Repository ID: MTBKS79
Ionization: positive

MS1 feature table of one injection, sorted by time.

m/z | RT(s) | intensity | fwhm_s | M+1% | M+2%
199.029 | 1395 | 1.3e4 | 22 | - | -
223.506 | 1395 | 9.3e3 | 83 | - | -
265.586 | 1398 | 3.0e4 | 7 | - | -
1364.513 | 1398 | 1.6e4 | 9 | - | -
308.000 | 1398 | 1.5e4 | 67 | - | -
309.997 | 1398 | 1.3e4 | 82 | - | -
772.300 | 1398 | 1.3e4 | 11 | - | -
188.019 | 1400 | 1.9e4 | 32 | - | -
188.017 | 1400 | 1.7e4 | 38 | - | -
379.043 | 1400 | 1.0e4 | 33 | - | -
819.415 | 1402 | 8.5e3 | 13 | - | -
353.134 | 1404 | 4.9e4 | 8 | - | -
336.107 | 1404 | 4.1e4 | 8 | - | -
249.206 | 1404 | 1.6e4 | 18 | - | -
358.131 | 1404 | 1.5e4 | 8 | - | -
811.901 | 1404 | 1.3e4 | 36 | - | -
189.017 | 1404 | 9.1e3 | 53 | - | -
117.589 | 1408 | 1.0e4 | 93 | - | -
304.646 | 1411 | 9.1e3 | 50 | - | -
266.232 | 1413 | 5.0e4 | 159 | - | -
304.634 | 1413 | 1.4e4 | 26 | - | -
188.021 | 1415 | 1.5e4 | 47 | - | -
1495.801 | 1415 | 1.4e4 | 37 | - | -
278.045 | 1415 | 9.0e3 | 22 | - | -
475.181 | 1417 | 4.7e4 | 8 | - | -
492.207 | 1417 | 2.2e4 | 11 | - | -
742.255 | 1419 | 5.7e4 | 11 | 38 | -
224.185 | 1419 | 2.0e4 | 11 | - | -
446.132 | 1421 | 2.9e4 | 9 | - | -
142.097 | 1421 | 1.0e4 | 26 | - | -
381.035 | 1424 | 2.8e4 | 22 | - | -
493.116 | 1424 | 1.3e4 | 56 | - | -
249.206 | 1428 | 1.5e4 | 28 | - | -
117.590 | 1432 | 9.4e3 | 47 | - | -
198.185 | 1434 | 1.2e4 | 65 | - | -
405.447 | 1434 | 1.0e4 | 143 | - | -
540.946 | 1437 | 5.3e4 | 131 | - | -
1147.756 | 1437 | 1.6e4 | 59 | - | -
199.029 | 1437 | 1.1e4 | 11 | - | -
376.042 | 1439 | 4.1e4 | 405 | - | -
541.280 | 1439 | 2.0e4 | 30 | - | -
188.016 | 1441 | 2.1e4 | 75 | - | -
189.018 | 1441 | 1.2e4 | 77 | - | -
531.170 | 1443 | 3.7e4 | 16 | - | -
772.266 | 1443 | 3.6e4 | 16 | - | -
224.185 | 1443 | 2.1e4 | 44 | - | -
380.038 | 1443 | 1.4e4 | 18 | - | -
812.417 | 1443 | 1.1e4 | 65 | - | -
189.018 | 1443 | 1.0e4 | 22 | - | -
810.955 | 1443 | 8.9e3 | 126 | - | -
382.029 | 1445 | 2.3e4 | 22 | - | -
142.097 | 1450 | 1.2e4 | 15 | - | -
381.035 | 1452 | 3.1e4 | 35 | - | -
223.508 | 1452 | 9.8e3 | 39 | - | -
199.029 | 1452 | 9.0e3 | 15 | - | -
474.233 | 1454 | 3.0e4 | 8 | - | -
324.206 | 1454 | 8.8e3 | 26 | - | -
382.029 | 1456 | 2.3e4 | 11 | - | -
249.206 | 1460 | 1.6e4 | 29 | - | -
142.097 | 1460 | 1.3e4 | 19 | - | -
501.093 | 1471 | 5.3e4 | 11 | - | -
541.281 | 1471 | 2.3e4 | 26 | - | -
493.117 | 1471 | 1.1e4 | 19 | - | -
612.289 | 1471 | 1.1e4 | 52 | - | -
811.901 | 1471 | 9.4e3 | 59 | - | -
811.878 | 1473 | 9.4e3 | 100 | - | -
459.222 | 1478 | 3.5e4 | 8 | - | -
249.206 | 1478 | 1.9e4 | 8 | - | -
304.635 | 1478 | 1.6e4 | 17 | - | -
1495.802 | 1478 | 1.5e4 | 42 | - | -
818.396 | 1480 | 8.9e3 | 24 | - | -
810.874 | 1482 | 3.9e4 | 1159 | - | -
198.184 | 1482 | 1.1e4 | 26 | - | -
377.046 | 1482 | 1.0e4 | 40 | - | -
188.021 | 1482 | 8.9e3 | 108 | - | -
391.284 | 1484 | 9.9e3 | 59 | - | -
308.000 | 1489 | 1.8e4 | 46 | - | -
309.997 | 1491 | 1.4e4 | 39 | - | -
189.015 | 1491 | 1.4e4 | 109 | - | -
304.645 | 1491 | 9.2e3 | 22 | - | -
324.207 | 1495 | 1.2e4 | 15 | - | -
819.414 | 1495 | 1.0e4 | 28 | - | -
540.593 | 1498 | 9.8e3 | 114 | - | -
405.209 | 1498 | 8.6e3 | 119 | - | -
189.017 | 1499 | 1.1e4 | 33 | - | -
812.419 | 1499 | 8.5e3 | 55 | - | -
142.097 | 1503 | 1.1e4 | 74 | - | -
308.000 | 1504 | 1.4e4 | 38 | - | -
198.185 | 1504 | 1.2e4 | 36 | - | -
117.590 | 1504 | 9.5e3 | 51 | - | -
309.997 | 1508 | 1.0e4 | 17 | - | -
249.206 | 1511 | 1.7e4 | 26 | - | -
978.263 | 1512 | 3.2e4 | 9 | - | -
1495.812 | 1512 | 1.2e4 | 31 | - | -
304.636 | 1512 | 1.1e4 | 33 | - | -
381.035 | 1516 | 3.0e4 | 40 | - | -
224.185 | 1516 | 1.9e4 | 53 | - | -
551.853 | 1520 | 1.5e4 | 20 | - | -
380.037 | 1522 | 1.6e4 | 13 | - | -
834.407 | 1522 | 1.1e4 | 22 | 73 | -
223.498 | 1522 | 9.8e3 | 42 | - | -
635.271 | 1524 | 1.3e4 | 11 | - | -
199.029 | 1526 | 1.2e4 | 44 | - | -
189.017 | 1526 | 1.1e4 | 38 | - | -
309.997 | 1526 | 1.0e4 | 17 | - | -
382.029 | 1529 | 2.6e4 | 15 | - | -
249.206 | 1531 | 1.8e4 | 13 | - | -
224.185 | 1531 | 1.3e4 | 13 | - | -
948.313 | 1533 | 3.8e4 | 8 | - | -
189.015 | 1533 | 1.3e4 | 26 | - | -
198.185 | 1535 | 1.3e4 | 17 | - | -
626.278 | 1535 | 8.9e3 | 53 | - | -
223.499 | 1535 | 8.5e3 | 38 | - | -
737.228 | 1537 | 3.8e4 | 17 | - | -
459.306 | 1537 | 2.3e4 | 7 | - | -
737.194 | 1539 | 9.3e3 | 9 | - | -
249.206 | 1544 | 1.5e4 | 9 | - | -
978.322 | 1544 | 1.5e4 | 13 | - | -
1133.739 | 1544 | 9.8e3 | 21 | - | -
382.029 | 1546 | 2.5e4 | 30 | - | -
117.589 | 1546 | 1.1e4 | 18 | - | -
199.029 | 1546 | 1.0e4 | 22 | - | -
378.039 | 1548 | 4.7e4 | 178 | - | -
117.590 | 1550 | 1.0e4 | 48 | - | -
470.357 | 1552 | 2.9e4 | 220 | - | -
188.017 | 1552 | 1.9e4 | 71 | - | -
189.015 | 1552 | 1.4e4 | 24 | - | -
381.035 | 1555 | 3.2e4 | 56 | - | -
188.019 | 1555 | 1.7e4 | 57 | - | -
612.289 | 1555 | 1.2e4 | 47 | - | -
117.590 | 1557 | 1.1e4 | 53 | - | -
818.396 | 1557 | 9.4e3 | 22 | - | -
819.416 | 1557 | 8.8e3 | 18 | - | -
727.362 | 1559 | 1.4e4 | 42 | - | -
308.000 | 1559 | 1.2e4 | 26 | - | -
309.997 | 1563 | 1.5e4 | 57 | - | -
224.185 | 1565 | 1.9e4 | 20 | - | -
810.453 | 1565 | 9.5e3 | 55 | - | -
198.185 | 1572 | 1.6e4 | 28 | - | -
249.206 | 1574 | 1.9e4 | 33 | - | -
382.029 | 1576 | 2.1e4 | 16 | - | -
610.295 | 1576 | 1.3e4 | 20 | - | -
142.097 | 1576 | 1.3e4 | 21 | - | -
304.646 | 1576 | 9.1e3 | 22 | - | -
541.281 | 1579 | 2.5e4 | 37 | - | -
1495.805 | 1582 | 1.6e4 | 52 | - | -
835.533 | 1582 | 1.5e4 | 28 | - | -
224.185 | 1586 | 2.9e4 | 8 | - | -
382.029 | 1586 | 2.0e4 | 8 | - | -
199.029 | 1586 | 1.4e4 | 41 | - | -
810.372 | 1588 | 5.1e4 | 1520 | - | -
207.159 | 1588 | 1.2e4 | 20 | - | -
819.415 | 1590 | 1.2e4 | 22 | - | -
324.207 | 1590 | 1.0e4 | 19 | - | -
382.029 | 1592 | 2.1e4 | 11 | - | -
380.041 | 1595 | 1.2e4 | 48 | - | -
381.035 | 1597 | 3.1e4 | 24 | - | -
810.938 | 1599 | 1.4e4 | 259 | - | -
308.000 | 1599 | 1.2e4 | 27 | - | -
1118.764 | 1599 | 1.0e4 | 204 | - | -
978.323 | 1601 | 3.8e4 | 8 | - | -
610.273 | 1601 | 2.0e4 | 39 | 37 | -
493.116 | 1601 | 1.3e4 | 31 | - | -
469.353 | 1603 | 5.8e4 | 83 | - | -
1147.757 | 1603 | 1.1e4 | 33 | - | -
843.454 | 1603 | 1.0e4 | 46 | - | -
142.097 | 1605 | 1.1e4 | 23 | - | -
223.497 | 1605 | 9.2e3 | 29 | - | -
1124.602 | 1605 | 8.5e3 | 61 | - | -
818.396 | 1605 | 8.4e3 | 26 | - | -
249.205 | 1610 | 1.6e4 | 14 | - | -
810.955 | 1610 | 8.8e3 | 68 | - | -
1104.703 | 1613 | 1.5e4 | 46 | - | -
117.589 | 1615 | 1.2e4 | 72 | - | -
495.114 | 1617 | 1.8e4 | 38 | - | -
405.209 | 1617 | 9.6e3 | 29 | - | -
308.000 | 1619 | 1.4e4 | 37 | - | -
811.902 | 1619 | 1.2e4 | 26 | - | -
249.206 | 1621 | 2.0e4 | 26 | - | -
224.185 | 1621 | 1.6e4 | 13 | - | -
835.533 | 1621 | 1.1e4 | 54 | - | -
266.232 | 1623 | 4.9e4 | 222 | 20 | -
540.593 | 1626 | 9.4e3 | 57 | - | -
381.035 | 1628 | 2.9e4 | 52 | - | -
541.280 | 1628 | 2.0e4 | 13 | - | -
142.097 | 1628 | 1.0e4 | 13 | - | -
611.264 | 1628 | 8.9e3 | 33 | - | -
188.016 | 1632 | 1.9e4 | 51 | - | -
378.039 | 1636 | 4.6e4 | 74 | - | -
117.590 | 1636 | 1.0e4 | 39 | - | -
188.021 | 1636 | 9.0e3 | 22 | - | -
241.074 | 1641 | 1.2e4 | 46 | - | -
546.278 | 1641 | 1.0e4 | 24 | - | -
189.019 | 1641 | 1.0e4 | 15 | - | -
818.395 | 1641 | 1.0e4 | 26 | - | -
811.440 | 1643 | 8.8e3 | 39 | - | -
380.037 | 1645 | 1.7e4 | 21 | - | -
249.206 | 1645 | 1.5e4 | 13 | - | -
405.447 | 1647 | 1.2e4 | 96 | - | -
709.480 | 1647 | 9.8e3 | 36 | - | -
541.281 | 1649 | 1.9e4 | 24 | - | -
117.590 | 1649 | 1.1e4 | 21 | - | -
224.186 | 1654 | 2.0e4 | 26 | - | -
308.000 | 1654 | 1.5e4 | 20 | - | -
612.289 | 1654 | 1.1e4 | 32 | - | -
1147.757 | 1656 | 1.2e4 | 21 | - | -
223.492 | 1656 | 1.0e4 | 19 | - | -
405.209 | 1656 | 9.7e3 | 116 | - | -
382.029 | 1658 | 2.4e4 | 46 | - | -
309.997 | 1658 | 1.5e4 | 48 | - | -
811.901 | 1658 | 1.0e4 | 59 | - | -
224.185 | 1660 | 1.6e4 | 22 | - | -
610.274 | 1662 | 2.2e4 | 30 | - | -
391.284 | 1662 | 1.1e4 | 36 | - | -
189.015 | 1665 | 1.5e4 | 29 | - | -
324.207 | 1665 | 1.0e4 | 9 | - | -
640.286 | 1665 | 9.9e3 | 63 | - | -
380.041 | 1665 | 9.7e3 | 48 | - | -
249.206 | 1667 | 1.9e4 | 57 | - | -
377.046 | 1667 | 1.3e4 | 29 | - | -
199.029 | 1667 | 1.2e4 | 39 | - | -
380.022 | 1669 | 2.3e4 | 1408 | - | -
188.019 | 1669 | 1.8e4 | 54 | - | -
1495.808 | 1669 | 1.6e4 | 81 | - | -
304.646 | 1669 | 9.3e3 | 28 | - | -
540.593 | 1671 | 1.1e4 | 43 | - | -
239.212 | 1671 | 8.6e3 | 105 | - | -
188.016 | 1673 | 2.0e4 | 45 | - | -
236.185 | 1673 | 1.3e4 | 11 | - | -
493.117 | 1673 | 1.1e4 | 39 | - | -
1102.621 | 1673 | 1.0e4 | 125 | - | -
189.018 | 1675 | 1.3e4 | 112 | - | -
812.417 | 1678 | 9.3e3 | 26 | - | -
382.029 | 1680 | 2.5e4 | 28 | - | -
541.280 | 1680 | 2.1e4 | 17 | - | -
308.000 | 1680 | 1.5e4 | 21 | - | -
117.589 | 1680 | 1.1e4 | 24 | - | -
381.035 | 1682 | 3.3e4 | 42 | - | -
189.019 | 1682 | 9.8e3 | 6 | - | -
469.353 | 1684 | 5.5e4 | 22 | - | -
610.305 | 1684 | 9.4e3 | 110 | - | -
843.453 | 1684 | 8.5e3 | 92 | - | -
810.398 | 1688 | 5.5e4 | 461 | 45 | -
610.274 | 1688 | 2.0e4 | 28 | - | -
835.533 | 1688 | 1.1e4 | 23 | - | -
376.023 | 1688 | 9.4e3 | 18 | - | -
308.000 | 1693 | 1.9e4 | 24 | - | -
199.029 | 1693 | 1.2e4 | 20 | - | -
1495.820 | 1695 | 1.2e4 | 17 | - | -
469.339 | 1695 | 9.6e3 | 99 | - | -
189.015 | 1697 | 1.3e4 | 49 | - | -
223.491 | 1697 | 9.7e3 | 22 | - | -
469.353 | 1701 | 5.8e4 | 52 | - | -
1118.644 | 1701 | 1.9e4 | 285 | - | -
142.097 | 1701 | 9.7e3 | 21 | - | -
811.376 | 1704 | 2.0e4 | 674 | - | -
834.407 | 1704 | 8.7e3 | 15 | - | -
142.097 | 1706 | 1.6e4 | 13 | - | -
382.029 | 1708 | 2.2e4 | 24 | - | -
224.185 | 1708 | 2.0e4 | 34 | - | -
199.029 | 1710 | 1.1e4 | 13 | - | -
811.878 | 1710 | 9.7e3 | 153 | - | -
612.289 | 1710 | 9.2e3 | 55 | - | -
249.206 | 1712 | 1.9e4 | 24 | - | -
198.185 | 1712 | 1.3e4 | 34 | - | -
189.019 | 1712 | 1.1e4 | 19 | - | -
1495.820 | 1714 | 1.9e4 | 334 | - | -
241.074 | 1714 | 1.6e4 | 26 | - | -
469.362 | 1719 | 8.6e3 | 39 | - | -
1104.704 | 1721 | 1.6e4 | 20 | - | -
223.487 | 1721 | 1.2e4 | 11 | - | -
381.035 | 1723 | 2.6e4 | 20 | - | -
559.864 | 1723 | 9.5e3 | 34 | - | -
380.037 | 1725 | 1.7e4 | 39 | - | -
610.260 | 1727 | 2.6e4 | 1317 | - | -
142.097 | 1727 | 1.0e4 | 24 | - | -
810.899 | 1731 | 4.7e4 | 563 | - | -
382.029 | 1731 | 2.6e4 | 30 | - | -
199.029 | 1731 | 1.5e4 | 18 | - | -
640.286 | 1731 | 9.9e3 | 34 | - | -
235.183 | 1732 | 6.0e4 | 9 | - | -
308.000 | 1732 | 1.8e4 | 18 | - | -
117.590 | 1732 | 1.1e4 | 55 | - | -
223.491 | 1732 | 1.1e4 | 43 | - | -
381.035 | 1735 | 3.2e4 | 10 | 15 | -
117.589 | 1735 | 1.1e4 | 46 | - | -
818.412 | 1737 | 2.8e4 | 42 | - | -
641.270 | 1739 | 1.8e4 | 48 | - | -
117.590 | 1739 | 1.4e4 | 15 | - | -
726.326 | 1739 | 9.8e3 | 71 | - | -
579.269 | 1741 | 8.5e3 | 34 | - | -
267.236 | 1744 | 1.0e4 | 54 | - | -
381.035 | 1746 | 3.2e4 | 11 | - | -
469.353 | 1752 | 5.5e4 | 13 | - | -
241.074 | 1752 | 1.4e4 | 37 | - | -
308.000 | 1754 | 1.6e4 | 19 | - | -
1141.658 | 1754 | 1.3e4 | 13 | - | -
304.646 | 1754 | 9.0e3 | 28 | - | -
117.590 | 1757 | 1.0e4 | 37 | - | -
266.232 | 1759 | 4.4e4 | 52 | - | -
249.206 | 1759 | 1.8e4 | 54 | - | -
540.604 | 1759 | 1.5e4 | 30 | - | -
142.097 | 1759 | 1.3e4 | 45 | - | -
686.483 | 1759 | 1.1e4 | 22 | - | -
540.927 | 1759 | 1.1e4 | 82 | - | -
308.000 | 1762 | 1.4e4 | 17 | - | -
812.419 | 1762 | 1.3e4 | 65 | - | -
309.997 | 1762 | 1.3e4 | 23 | - | -
834.408 | 1762 | 1.0e4 | 8 | - | -
405.196 | 1764 | 1.3e4 | 61 | - | -
726.345 | 1764 | 1.1e4 | 57 | - | -
1123.717 | 1764 | 9.9e3 | 104 | - | -
818.396 | 1764 | 8.6e3 | 35 | - | -
380.028 | 1766 | 3.3e4 | 495 | - | -
188.020 | 1769 | 2.1e4 | 37 | - | -
380.037 | 1769 | 1.8e4 | 26 | - | -
241.074 | 1769 | 1.4e4 | 22 | - | -
199.029 | 1769 | 1.2e4 | 68 | - | -
833.517 | 1769 | 1.1e4 | 111 | - | -
239.211 | 1769 | 9.6e3 | 30 | - | -
1124.598 | 1771 | 9.9e3 | 28 | - | -
711.494 | 1771 | 8.5e3 | 26 | - | -
188.016 | 1776 | 2.2e4 | 23 | - | -
224.185 | 1776 | 1.9e4 | 39 | - | -
1121.730 | 1776 | 1.8e4 | 56 | - | -
223.487 | 1776 | 1.1e4 | 37 | - | -
540.593 | 1776 | 1.0e4 | 56 | - | -
609.269 | 1777 | 5.6e4 | 1151 | - | -
1119.649 | 1777 | 1.4e4 | 242 | - | -
117.590 | 1777 | 9.7e3 | 24 | - | -
198.185 | 1779 | 1.2e4 | 26 | - | -
608.267 | 1782 | 1.0e4 | 33 | - | -
541.614 | 1782 | 8.6e3 | 20 | - | -
189.015 | 1784 | 1.8e4 | 11 | - | -
117.590 | 1784 | 8.8e3 | 29 | - | -
188.017 | 1786 | 2.1e4 | 24 | - | -
309.997 | 1786 | 1.5e4 | 23 | - | -
540.604 | 1788 | 9.8e3 | 11 | - | -
304.645 | 1788 | 8.5e3 | 26 | - | -
381.035 | 1790 | 3.5e4 | 46 | - | -
249.206 | 1790 | 1.4e4 | 9 | - | -
189.018 | 1790 | 1.2e4 | 13 | - | -
469.339 | 1790 | 9.3e3 | 20 | - | -
188.019 | 1792 | 1.9e4 | 31 | - | -
811.902 | 1792 | 1.5e4 | 24 | - | -
834.908 | 1792 | 1.2e4 | 32 | - | -
117.589 | 1792 | 1.1e4 | 26 | - | -
405.208 | 1792 | 9.2e3 | 55 | - | -
641.270 | 1795 | 1.6e4 | 48 | - | -
812.417 | 1795 | 1.1e4 | 26 | - | -
1141.659 | 1795 | 9.1e3 | 37 | - | -
382.029 | 1798 | 2.5e4 | 26 | - | -
189.015 | 1799 | 1.2e4 | 6 | - | -
551.853 | 1802 | 1.8e4 | 18 | - | -
142.097 | 1802 | 1.3e4 | 18 | - | -
613.210 | 1802 | 9.8e3 | 24 | - | -
381.035 | 1804 | 3.2e4 | 13 | - | -
610.296 | 1804 | 1.5e4 | 47 | - | -
380.040 | 1804 | 1.3e4 | 26 | - | -
1126.686 | 1804 | 1.2e4 | 15 | - | -
249.206 | 1806 | 1.5e4 | 17 | - | -
241.074 | 1806 | 1.3e4 | 22 | - | -
609.233 | 1806 | 9.3e3 | 48 | - | -
224.185 | 1811 | 1.8e4 | 30 | - | -
811.439 | 1811 | 9.6e3 | 68 | - | -
249.206 | 1814 | 1.7e4 | 13 | - | -
640.286 | 1814 | 1.1e4 | 46 | - | -
224.185 | 1818 | 1.7e4 | 15 | - | -
819.415 | 1818 | 1.4e4 | 33 | - | -
378.039 | 1821 | 5.7e4 | 278 | - | -
376.042 | 1821 | 4.8e4 | 400 | - | -
541.281 | 1821 | 3.1e4 | 26 | - | -
309.997 | 1821 | 1.6e4 | 33 | - | -
188.017 | 1823 | 2.1e4 | 39 | - | -
142.097 | 1823 | 1.1e4 | 23 | - | -
308.000 | 1825 | 1.7e4 | 104 | - | -
188.019 | 1827 | 2.0e4 | 34 | - | -
117.590 | 1827 | 1.4e4 | 51 | - | -
812.422 | 1827 | 1.2e4 | 22 | - | -
1104.706 | 1827 | 1.1e4 | 17 | - | -
379.044 | 1827 | 8.7e3 | 19 | - | -
249.206 | 1829 | 1.7e4 | 28 | - | -
241.074 | 1829 | 1.4e4 | 59 | - | -
382.029 | 1831 | 2.8e4 | 24 | - | -
834.406 | 1831 | 1.3e4 | 26 | - | -
469.347 | 1831 | 9.8e3 | 20 | - | -
810.954 | 1834 | 1.1e4 | 52 | - | -
324.207 | 1834 | 8.5e3 | 15 | - | -
540.604 | 1837 | 1.2e4 | 28 | - | -
470.357 | 1838 | 3.0e4 | 288 | - | -
224.185 | 1838 | 1.5e4 | 31 | - | -
189.018 | 1838 | 1.5e4 | 135 | - | -
610.274 | 1842 | 2.0e4 | 49 | - | -
304.646 | 1842 | 1.0e4 | 59 | - | -
381.035 | 1844 | 3.4e4 | 40 | 15 | -
1123.718 | 1844 | 8.9e3 | 29 | - | -
188.016 | 1848 | 2.0e4 | 40 | - | -
380.036 | 1848 | 1.7e4 | 28 | - | -
1126.685 | 1848 | 1.1e4 | 47 | - | -
818.396 | 1848 | 9.4e3 | 18 | - | -
